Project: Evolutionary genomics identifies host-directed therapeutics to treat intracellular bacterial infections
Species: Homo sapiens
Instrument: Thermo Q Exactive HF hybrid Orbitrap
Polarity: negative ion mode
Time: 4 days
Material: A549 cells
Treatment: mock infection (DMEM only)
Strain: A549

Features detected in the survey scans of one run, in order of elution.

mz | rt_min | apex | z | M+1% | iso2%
1496.106 | 6.61 | 2.3e5 | 1 | 91 | -
806.624 | 6.61 | 2.0e5 | - | - | -
1582.177 | 6.61 | 6.0e5 | 1 | 120 | -
850.560 | 6.61 | 4.7e5 | 1 | 48 | -
836.545 | 6.61 | 2.3e5 | - | - | -
1480.927 | 6.62 | 2.1e5 | 1 | 87 | 52
818.630 | 6.63 | 1.2e6 | 1 | 46 | -
764.561 | 6.63 | 1.2e6 | 1 | 58 | -
558.503 | 6.63 | 3.3e5 | - | - | -
1566.184 | 6.63 | 3.0e5 | 1 | 74 | -
601.461 | 6.63 | 1.9e5 | - | - | -
585.522 | 6.64 | 1.2e6 | 1 | 37 | 11
1590.180 | 6.64 | 2.8e5 | 1 | 83 | 82
954.644 | 6.64 | 2.6e5 | 1 | 59 | -
636.518 | 6.64 | 2.2e5 | - | - | -
800.544 | 6.64 | 1.8e5 | - | - | -
798.603 | 6.64 | 1.8e5 | - | - | -
684.522 | 6.64 | 6.0e5 | 1 | 47 | 17
814.561 | 6.64 | 3.6e5 | 1 | 53 | -
721.333 | 6.64 | 3.1e5 | 1 | 52 | -
839.630 | 6.64 | 2.9e5 | - | - | -
600.514 | 6.65 | 1.3e6 | 1 | 45 | 23
687.522 | 6.65 | 1.3e6 | 1 | 50 | -
855.624 | 6.65 | 8.8e5 | - | - | -
882.664 | 6.65 | 8.5e5 | 1 | 60 | -
816.614 | 6.65 | 7.9e5 | - | - | -
1163.752 | 6.65 | 5.3e5 | 1 | 71 | 26
843.595 | 6.65 | 5.0e5 | - | - | -
896.641 | 6.65 | 4.4e5 | 1 | 53 | -
1277.847 | 6.65 | 3.9e5 | 1 | 56 | 27
817.580 | 6.65 | 3.2e5 | - | - | -
297.153 | 6.65 | 3.1e5 | - | - | -
1532.161 | 6.65 | 2.8e5 | 1 | 75 | 61
704.512 | 6.65 | 2.4e5 | 1 | 54 | -
790.551 | 6.65 | 2.4e5 | - | - | -
940.628 | 6.65 | 2.3e5 | - | - | -
786.531 | 6.65 | 2.3e5 | 1 | 43 | -
629.476 | 6.65 | 2.2e5 | - | - | -
581.373 | 6.65 | 1.8e5 | 2 | 83 | -
830.631 | 6.66 | 1.5e6 | 1 | 43 | -
898.656 | 6.66 | 1.5e6 | 1 | 62 | 18
860.631 | 6.66 | 1.2e6 | - | - | -
634.506 | 6.66 | 1.0e6 | 1 | 44 | -
265.148 | 6.66 | 8.2e5 | 1 | 12 | -
311.169 | 6.66 | 8.0e5 | - | - | -
325.184 | 6.66 | 7.7e5 | 1 | 18 | -
868.648 | 6.66 | 6.4e5 | - | - | -
564.536 | 6.66 | 5.4e5 | - | - | -
714.302 | 6.66 | 4.8e5 | 1 | 39 | 44
1542.180 | 6.66 | 4.0e5 | 1 | 80 | 45
678.530 | 6.66 | 3.2e5 | - | - | -
353.200 | 6.66 | 2.4e5 | - | - | -
598.517 | 6.66 | 2.3e5 | - | - | -
655.499 | 6.66 | 2.2e5 | - | - | -
852.661 | 6.66 | 1.8e5 | - | - | -
855.667 | 6.67 | 1.4e6 | - | - | -
724.331 | 6.67 | 1.0e6 | 1 | 36 | 11
884.638 | 6.67 | 9.8e5 | 1 | 64 | -
607.543 | 6.67 | 7.6e5 | 1 | 38 | -
841.618 | 6.67 | 5.9e5 | - | - | -
301.791 | 6.67 | 5.6e5 | - | - | -
628.482 | 6.67 | 2.9e5 | - | - | -
881.646 | 6.67 | 2.8e5 | - | - | -
1464.103 | 6.67 | 2.2e5 | 1 | 82 | -
1558.178 | 6.67 | 6.1e5 | 1 | 112 | 55
1310.098 | 6.67 | 4.1e5 | 1 | 96 | 40
1522.121 | 6.67 | 3.8e5 | 1 | 104 | -
744.928 | 6.68 | 2.6e5 | - | - | -
829.376 | 6.68 | 2.0e5 | - | - | -
840.615 | 6.70 | 1.0e6 | - | - | -
1555.216 | 6.70 | 4.4e5 | 1 | 84 | -
854.630 | 6.70 | 1.4e6 | - | - | -
1077.833 | 6.70 | 1.8e5 | - | - | -
1460.106 | 6.70 | 1.8e5 | 1 | 92 | -
488.378 | 6.71 | 9.3e5 | 1 | 27 | -
666.365 | 6.71 | 6.6e5 | 1 | 37 | -
608.565 | 6.71 | 4.1e5 | 1 | 56 | -
594.548 | 6.71 | 3.5e5 | - | - | -
734.372 | 6.71 | 3.3e5 | - | - | -
745.458 | 6.71 | 2.2e5 | - | - | -
728.382 | 6.71 | 1.8e5 | - | - | -
745.182 | 6.71 | 1.8e5 | - | - | -
826.399 | 6.72 | 1.0e6 | 1 | 37 | 16
812.384 | 6.72 | 8.2e5 | 1 | 53 | -
1540.161 | 6.72 | 2.8e5 | - | - | -
829.646 | 6.72 | 2.6e5 | - | - | -
809.385 | 6.72 | 2.9e5 | - | - | -
929.608 | 6.72 | 2.2e5 | - | - | -
1498.122 | 6.73 | 1.2e6 | 1 | 101 | 50
492.362 | 6.73 | 1.1e6 | - | - | -
653.531 | 6.73 | 4.9e5 | - | - | -
744.197 | 6.73 | 3.5e5 | 1 | 39 | -
416.022 | 6.73 | 3.2e5 | - | - | -
445.354 | 6.73 | 2.4e5 | 1 | 44 | -
621.475 | 6.73 | 2.3e5 | 1 | 57 | -
738.896 | 6.73 | 1.9e5 | - | - | -
750.282 | 6.73 | 1.9e5 | - | - | -
807.551 | 6.74 | 4.3e5 | 1 | 41 | -
1516.133 | 6.74 | 4.3e5 | - | - | -
595.544 | 6.74 | 3.3e5 | 1 | 56 | -
1512.100 | 6.74 | 3.1e5 | 1 | 108 | 62
581.527 | 6.74 | 2.4e5 | - | - | -
1076.831 | 6.74 | 2.4e5 | - | - | -
359.154 | 6.74 | 2.3e5 | - | - | -
824.420 | 6.74 | 1.8e5 | - | - | -
745.934 | 6.74 | 1.8e5 | - | - | -
812.544 | 6.75 | 5.2e5 | 1 | 45 | -
783.576 | 6.75 | 6.0e5 | 1 | 35 | -
764.560 | 6.75 | 5.3e5 | - | - | -
1524.138 | 6.75 | 3.6e5 | 1 | 102 | 52
650.574 | 6.75 | 2.8e5 | 1 | 46 | -
1518.141 | 6.75 | 2.3e5 | - | - | -
697.439 | 6.75 | 2.0e5 | 1 | 67 | -
826.560 | 6.76 | 1.0e6 | 1 | 55 | -
1543.203 | 6.76 | 3.2e5 | 1 | 95 | -
843.665 | 6.77 | 1.5e6 | 1 | 49 | 18
654.497 | 6.77 | 5.8e5 | - | - | -
507.375 | 6.77 | 4.9e5 | - | - | -
782.571 | 6.78 | 1.1e6 | - | - | -
793.390 | 6.78 | 3.2e5 | - | - | -
840.660 | 6.78 | 2.0e5 | 1 | 54 | -
730.440 | 6.78 | 1.9e5 | - | - | -
796.389 | 6.78 | 9.5e5 | 1 | 39 | 12
810.406 | 6.78 | 7.9e5 | 1 | 48 | -
804.617 | 6.79 | 1.1e6 | 1 | 56 | -
748.367 | 6.79 | 7.0e5 | 1 | 35 | -
790.599 | 6.79 | 6.5e5 | 1 | 52 | -
653.546 | 6.79 | 2.8e5 | - | - | -
681.515 | 6.79 | 1.9e5 | - | - | -
409.405 | 6.80 | 4.6e5 | 1 | 29 | -
889.704 | 6.80 | 3.5e5 | 1 | 58 | -
875.686 | 6.80 | 2.3e5 | 1 | 49 | -
906.661 | 6.80 | 2.0e5 | 1 | 60 | -
869.644 | 6.81 | 4.4e5 | - | - | -
866.675 | 6.81 | 3.2e5 | 1 | 52 | -
740.562 | 6.81 | 1.2e6 | 1 | 51 | -
882.662 | 6.81 | 8.8e5 | - | - | -
839.630 | 6.81 | 2.2e5 | - | - | -
852.659 | 6.81 | 1.8e5 | 1 | 53 | -
861.642 | 6.83 | 3.4e5 | - | - | -
680.512 | 6.83 | 3.1e5 | - | - | -
852.576 | 6.83 | 2.6e5 | - | - | -
732.556 | 6.83 | 3.9e5 | - | - | -
910.656 | 6.83 | 3.0e5 | - | - | -
898.614 | 6.83 | 2.9e5 | 1 | 53 | -
912.632 | 6.84 | 3.1e5 | 1 | 62 | -
633.620 | 6.85 | 3.4e5 | 1 | 42 | -
1103.734 | 6.85 | 2.1e5 | 1 | 91 | 51
813.614 | 6.86 | 7.9e5 | 1 | 44 | -
301.790 | 6.86 | 3.9e5 | - | - | -
666.512 | 6.86 | 3.0e5 | - | - | -
883.695 | 6.86 | 2.5e5 | 1 | 71 | -
1518.184 | 6.86 | 2.3e5 | 1 | 65 | -
1550.188 | 6.86 | 2.3e5 | 1 | 86 | -
911.659 | 6.86 | 2.1e5 | - | - | -
250.145 | 6.86 | 1.8e5 | - | - | -
683.527 | 6.86 | 1.2e6 | 1 | 49 | 12
1524.173 | 6.86 | 5.0e5 | 1 | 108 | -
874.676 | 6.86 | 3.5e5 | - | - | -
874.617 | 6.86 | 2.2e5 | - | - | -
1578.239 | 6.86 | 2.0e5 | 1 | 106 | -
732.593 | 6.86 | 1.8e5 | - | - | -
669.511 | 6.87 | 8.1e5 | 1 | 52 | 19
869.680 | 6.87 | 2.1e5 | - | - | -
802.577 | 6.88 | 6.7e5 | 1 | 56 | -
1129.749 | 6.88 | 1.8e5 | - | - | -
857.681 | 6.89 | 7.7e5 | - | - | -
840.416 | 6.89 | 3.5e5 | 1 | 53 | 23
848.663 | 6.89 | 3.1e5 | - | - | -
820.550 | 6.89 | 3.0e5 | - | - | -
854.432 | 6.89 | 2.8e5 | - | - | -
824.420 | 6.89 | 2.1e5 | 1 | 43 | -
1533.145 | 6.89 | 1.7e5 | 1 | 84 | -
873.677 | 6.89 | 4.8e5 | - | - | -
734.373 | 6.89 | 2.9e5 | 1 | 48 | -
1555.228 | 6.89 | 2.0e5 | 1 | 42 | -
606.559 | 6.90 | 1.8e6 | 1 | 40 | 9
861.676 | 6.90 | 1.1e6 | 1 | 51 | 18
789.614 | 6.90 | 8.2e5 | 1 | 47 | 21
1500.176 | 6.90 | 7.1e5 | 1 | 92 | 53
1506.127 | 6.90 | 6.2e5 | 1 | 101 | 62
1494.942 | 6.90 | 4.7e5 | 1 | 102 | 38
563.552 | 6.90 | 3.3e5 | - | - | -
798.368 | 6.90 | 2.6e5 | 1 | 35 | -
937.613 | 6.90 | 2.5e5 | 1 | 70 | -
1552.203 | 6.90 | 2.3e5 | - | - | -
834.566 | 6.91 | 8.1e5 | 1 | 42 | -
599.530 | 6.91 | 6.8e5 | - | - | -
847.661 | 6.91 | 5.4e5 | - | - | -
782.569 | 6.91 | 4.2e5 | 1 | 44 | -
758.428 | 6.91 | 3.5e5 | - | - | -
1317.121 | 6.91 | 2.9e5 | 1 | 71 | 38
695.527 | 6.91 | 2.9e5 | 1 | 44 | -
888.634 | 6.91 | 2.6e5 | - | - | -
904.288 | 6.91 | 2.3e5 | 1 | 56 | -
723.537 | 6.91 | 2.3e5 | - | - | -
784.353 | 6.91 | 2.2e5 | - | - | -
713.538 | 6.91 | 2.2e5 | - | - | -
1084.836 | 6.91 | 2.0e5 | - | - | -
821.552 | 6.91 | 2.0e5 | - | - | -
